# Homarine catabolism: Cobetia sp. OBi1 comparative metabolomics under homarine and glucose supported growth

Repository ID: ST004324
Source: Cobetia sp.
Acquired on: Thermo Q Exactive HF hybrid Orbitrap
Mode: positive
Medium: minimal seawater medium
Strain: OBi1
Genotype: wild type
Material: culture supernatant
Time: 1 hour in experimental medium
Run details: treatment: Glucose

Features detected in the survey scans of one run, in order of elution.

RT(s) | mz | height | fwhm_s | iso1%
680 | 230.140 | 2.0e4 | 18 | -
680 | 182.165 | 2.0e4 | 15 | -
681 | 112.062 | 1.1e5 | 15 | -
681 | 228.033 | 4.2e4 | 23 | -
681 | 161.129 | 3.5e4 | 123 | -
681 | 346.010 | 2.9e4 | 15 | -
681 | 113.046 | 2.7e4 | 17 | -
681 | 242.105 | 2.1e4 | 17 | -
681 | 97.051 | 2.0e4 | 19 | -
681 | 130.061 | 1.8e4 | 15 | -
681 | 326.020 | 1.8e4 | 14 | -
682 | 314.147 | 2.0e4 | 48 | -
682 | 150.092 | 1.8e4 | 5 | -
683 | 245.059 | 2.1e4 | 21 | -
683 | 120.004 | 1.8e4 | 6 | -
684 | 478.865 | 4.0e4 | 86 | -
684 | 72.045 | 3.0e4 | 21 | -
684 | 140.038 | 2.9e4 | 54 | -
684 | 124.076 | 2.2e4 | 87 | -
684 | 128.082 | 2.2e4 | 106 | -
684 | 85.052 | 1.9e4 | 19 | -
685 | 88.040 | 3.8e4 | 26 | -
685 | 368.883 | 2.0e4 | 36 | -
685 | 167.107 | 1.7e4 | 46 | -
686 | 74.061 | 1.1e5 | 71 | -
686 | 120.066 | 3.2e4 | 35 | -
686 | 154.017 | 2.0e4 | 12 | -
686 | 188.032 | 1.8e4 | 10 | -
687 | 204.033 | 1.4e5 | 25 | -
687 | 158.081 | 6.5e4 | 16 | -
687 | 178.009 | 2.4e4 | 18 | -
687 | 75.101 | 1.4e5 | 15 | -
687 | 175.108 | 1.3e5 | 17 | -
687 | 171.092 | 2.5e4 | 13 | -
687 | 144.066 | 1.8e4 | 21 | -
688 | 84.081 | 2.0e4 | 30 | -
688 | 343.154 | 1.9e4 | 27 | -
688 | 603.204 | 1.8e4 | 27 | -
689 | 102.092 | 1.3e5 | 42 | -
689 | 124.041 | 7.5e4 | 5 | -
689 | 162.076 | 4.8e4 | 19 | -
689 | 499.187 | 2.1e4 | 26 | -
690 | 111.092 | 1.3e5 | 6 | -
690 | 128.954 | 1.1e5 | 46 | -
690 | 187.006 | 7.1e4 | 23 | -
690 | 87.045 | 4.6e4 | 15 | -
690 | 552.871 | 3.6e4 | 30 | -
690 | 179.064 | 2.2e4 | 45 | -
691 | 294.952 | 5.2e4 | 94 | -
691 | 395.920 | 2.6e4 | 76 | -
691 | 536.166 | 1.9e4 | 67 | -
692 | 132.077 | 1.1e5 | 15 | -
692 | 474.894 | 7.5e4 | 95 | -
692 | 352.909 | 4.6e4 | 41 | -
692 | 294.973 | 2.7e4 | 40 | -
692 | 398.913 | 2.3e4 | 11 | -
692 | 247.997 | 2.1e4 | 21 | -
692 | 340.268 | 1.8e4 | 7 | -
693 | 360.150 | 5.4e4 | 41 | -
693 | 381.080 | 2.6e4 | 26 | -
693 | 137.071 | 2.2e4 | 119 | -
693 | 216.980 | 2.1e4 | 21 | -
693 | 216.113 | 1.8e4 | 20 | -
694 | 115.095 | 2.2e4 | 61 | -
694 | 101.060 | 1.8e4 | 12 | -
694 | 227.390 | 1.8e4 | 20 | -
695 | 153.077 | 1.8e4 | 9 | -
695 | 393.958 | 1.8e4 | 6 | -
696 | 316.189 | 3.6e4 | 158 | -
696 | 356.881 | 3.4e4 | 54 | -
696 | 128.071 | 1.8e4 | 29 | -
696 | 370.982 | 1.8e4 | 27 | -
697 | 278.903 | 5.2e4 | 63 | -
697 | 318.080 | 3.3e4 | 92 | -
697 | 113.046 | 1.8e4 | 13 | -
698 | 230.917 | 2.1e4 | 11 | -
698 | 284.080 | 1.8e4 | 11 | -
699 | 155.154 | 2.7e4 | 23 | -
699 | 288.290 | 2.4e4 | 161 | -
699 | 547.916 | 2.1e4 | 55 | -
699 | 241.004 | 2.0e4 | 110 | -
699 | 378.904 | 1.9e4 | 25 | -
699 | 128.107 | 1.8e4 | 42 | -
700 | 140.107 | 1.9e4 | 9 | -
701 | 229.068 | 2.4e4 | 13 | -
701 | 193.095 | 1.8e4 | 19 | -
703 | 115.051 | 1.8e4 | 28 | -
704 | 111.092 | 1.2e5 | 231 | -
704 | 198.085 | 2.8e4 | 15 | -
704 | 147.055 | 2.3e4 | 28 | -
704 | 338.056 | 2.1e4 | 40 | -
704 | 416.862 | 2.0e4 | 62 | -
705 | 106.087 | 1.4e5 | 62 | -
705 | 272.970 | 1.4e5 | 290 | -
705 | 195.123 | 2.1e4 | 86 | -
705 | 61.062 | 1.7e4 | 18 | -
706 | 159.077 | 1.2e5 | 16 | -
706 | 396.917 | 1.1e5 | 67 | 27
706 | 105.045 | 5.5e4 | 80 | -
706 | 106.053 | 3.4e4 | 38 | -
